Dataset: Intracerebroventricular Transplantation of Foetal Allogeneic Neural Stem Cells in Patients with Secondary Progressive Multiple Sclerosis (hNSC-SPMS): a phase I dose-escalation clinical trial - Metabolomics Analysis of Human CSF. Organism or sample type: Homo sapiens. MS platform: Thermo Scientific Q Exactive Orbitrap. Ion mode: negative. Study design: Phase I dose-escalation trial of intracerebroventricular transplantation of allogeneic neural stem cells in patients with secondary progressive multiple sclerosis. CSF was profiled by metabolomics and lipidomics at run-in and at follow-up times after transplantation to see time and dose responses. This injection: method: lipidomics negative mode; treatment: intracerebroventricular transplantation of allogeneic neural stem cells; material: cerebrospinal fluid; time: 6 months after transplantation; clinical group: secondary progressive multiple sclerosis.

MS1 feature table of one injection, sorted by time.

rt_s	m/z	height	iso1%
90	157.1223	6.4e4	-
90	191.9831	4.3e4	-
90	183.0766	2.6e4	-
90	198.1236	2.5e4	-
90	160.0969	2.0e4	-
90	159.0666	1.6e4	-
91	179.1178	1.6e4	-
91	139.0501	1.2e4	-
91	236.9918	8.8e4	-
91	156.0656	2.0e4	-
91	219.1247	1.7e4	-
91	199.1083	1.6e4	-
91	134.0347	1.5e4	-
91	191.1182	1.3e4	-
92	238.9899	2.5e4	-
92	478.2526	1.9e4	-
92	343.0371	7.2e4	-
92	255.1348	3.5e4	-
92	237.1242	2.4e4	-
92	202.1078	1.8e4	-
92	179.0929	1.6e4	-
92	158.8920	1.4e4	-
92	161.8931	1.4e4	-
92	178.0866	1.3e4	-
92	235.1200	2.3e4	-
92	255.1716	1.8e4	-
92	317.0549	1.7e4	-
92	200.7270	1.6e4	-
92	335.9753	1.4e4	-
92	201.1030	1.3e4	-
92	184.1082	1.1e4	-
93	223.3791	1.2e5	-
93	248.0793	2.4e4	-
93	218.1292	1.2e4	-
93	220.9953	3.4e4	-
93	154.0498	1.9e4	-
93	344.9988	1.7e4	-
93	251.1401	1.5e4	-
93	264.1353	1.5e4	-
93	376.9876	1.9e4	-
93	245.1404	1.4e4	-
93	143.9902	1.1e4	-
93	214.1889	9.9e3	-
93	185.1286	9.6e3	-
93	160.0868	8.9e3	-
94	246.1249	2.3e4	-
94	194.9813	1.1e4	-
94	176.9593	1.0e4	-
94	218.0427	8.3e3	-
94	222.9376	2.9e4	-
95	194.9051	1.8e4	-
95	334.9770	1.1e4	-
95	223.0815	2.4e4	-
95	374.9921	1.7e4	-
95	252.1350	1.5e4	-
95	200.1285	1.5e4	-
95	159.0554	1.0e4	-
95	179.1012	1.0e4	-
95	179.1180	1.0e4	-
95	240.1607	9.2e3	-
96	226.0065	5.5e4	-
96	236.1042	1.4e4	-
96	301.1670	1.3e4	-
96	218.0934	1.0e4	-
96	173.0922	9.5e3	-
96	297.1820	9.2e3	-
96	270.1540	7.8e3	-
96	365.0317	1.9e4	-
96	228.9658	1.5e4	-
96	238.1445	1.1e4	-
96	183.1381	1.0e4	-
96	187.0972	8.9e3	-
96	194.1178	1.8e4	-
96	171.0766	1.1e4	-
96	175.1332	9.3e3	-
96	290.1517	8.0e3	-
97	303.0029	1.4e4	-
97	245.1294	9.5e3	-
97	261.1451	9.1e3	-
97	392.9651	9.1e3	-
97	215.0929	1.4e4	-
97	295.1664	9.6e3	-
97	269.1870	8.9e3	-
97	284.9910	7.4e3	-
98	427.0502	1.3e4	-
98	184.0094	1.3e4	-
98	287.1518	1.2e4	-
98	206.9963	1.1e4	-
98	238.9572	8.2e3	-
98	307.1916	4.7e4	-
98	244.1554	1.4e4	-
98	229.1632	8.6e3	-
99	146.0812	8.6e3	-
99	202.1441	8.5e3	-
99	138.0742	7.0e3	-
99	160.9345	1.1e4	-
99	217.0752	1.1e4	-
99	247.1200	1.1e4	-
99	400.9986	8.4e3	-
100	302.0813	1.7e4	-
100	345.0685	1.3e4	-
100	189.0065	1.3e4	-
100	237.9924	1.2e4	-
100	167.1179	1.1e4	-
100	156.9800	1.0e4	-
100	324.1934	1.0e4	-
100	379.0037	7.8e3	-
100	267.1354	1.8e4	-
100	269.0132	1.6e4	-
100	143.9902	1.1e4	-
100	243.1350	1.1e4	-
101	316.0570	8.2e4	-
101	173.0243	5.6e4	-
101	136.0504	1.4e4	-
101	289.1668	1.3e4	-
101	294.1825	1.3e4	-
101	341.2078	1.2e4	-
101	277.1668	1.1e4	-
101	285.0267	1.1e4	-
101	184.1335	1.0e4	-
101	276.1357	9.4e3	-
101	395.0688	1.1e5	32
101	137.0709	8.7e4	-
101	332.0520	6.4e4	-
101	159.9445	6.2e4	-
101	349.0555	4.8e4	-
101	317.0793	2.6e4	-
101	301.0482	2.1e4	-
101	180.0770	1.6e4	-
101	351.0521	1.6e4	-
101	431.0168	1.4e4	-
101	158.8575	1.3e4	-
101	378.9837	1.1e4	-
101	134.0348	9.9e3	-
102	317.0714	8.2e4	-
102	135.0471	7.2e4	-
102	301.0407	6.0e4	-
102	333.0490	4.4e4	-
102	313.6550	4.0e4	-
102	297.5800	3.5e4	-
102	296.5112	2.7e4	-
102	284.0304	1.5e4	-
102	466.1114	1.4e4	-
102	264.9835	1.3e4	-
102	329.0213	1.2e4	-
102	239.2011	1.1e4	-
102	317.0543	5.3e4	-
102	313.6597	1.8e4	-
102	241.0025	1.7e4	-
102	303.0747	1.3e4	-
102	238.8918	1.2e4	-
102	243.1249	1.2e4	-
102	433.0121	1.3e4	-
102	169.0609	1.0e4	-
102	218.0934	1.0e4	-
103	222.9348	1.0e4	-
103	233.1545	5.9e4	21
104	196.1084	1.9e4	-
104	238.1557	1.6e4	-
104	283.2283	1.3e4	-
104	285.0267	1.1e4	-
104	270.2522	8.9e3	-
104	247.1700	1.3e4	-
104	151.0601	1.0e4	-
104	197.1540	1.0e4	-
104	160.0970	9.0e3	-
104	257.1868	8.5e3	-
104	459.2028	7.8e4	24
104	449.1736	2.6e4	-
104	237.0437	2.1e4	-
104	329.0735	1.7e4	-
104	126.0547	1.1e4	-
104	519.1033	1.0e4	-
104	130.0860	9.8e3	-
104	400.9987	9.5e3	-
104	173.0922	9.1e3	-
105	525.2494	7.0e4	-
105	276.1714	1.5e4	-
105	313.1649	1.5e4	-
105	226.1195	1.4e4	-
105	292.1671	1.1e4	-
105	253.1196	8.5e3	-
105	397.2264	1.6e4	-
106	395.2439	4.8e4	-
106	231.1431	1.2e4	-
106	240.1354	1.2e4	-
106	297.1820	9.6e3	-
106	239.4447	2.8e4	-
106	238.6726	2.7e4	-
106	223.1083	1.8e4	-
106	361.0448	1.8e4	-
106	216.1138	1.6e4	-
106	463.0757	1.2e4	-
106	189.9788	1.1e4	-
106	571.1113	1.1e4	-
106	185.1287	1.0e4	-
106	129.0545	9.7e3	-
107	168.0187	2.8e4	-
107	287.0621	2.6e4	-
107	315.0216	1.8e4	-
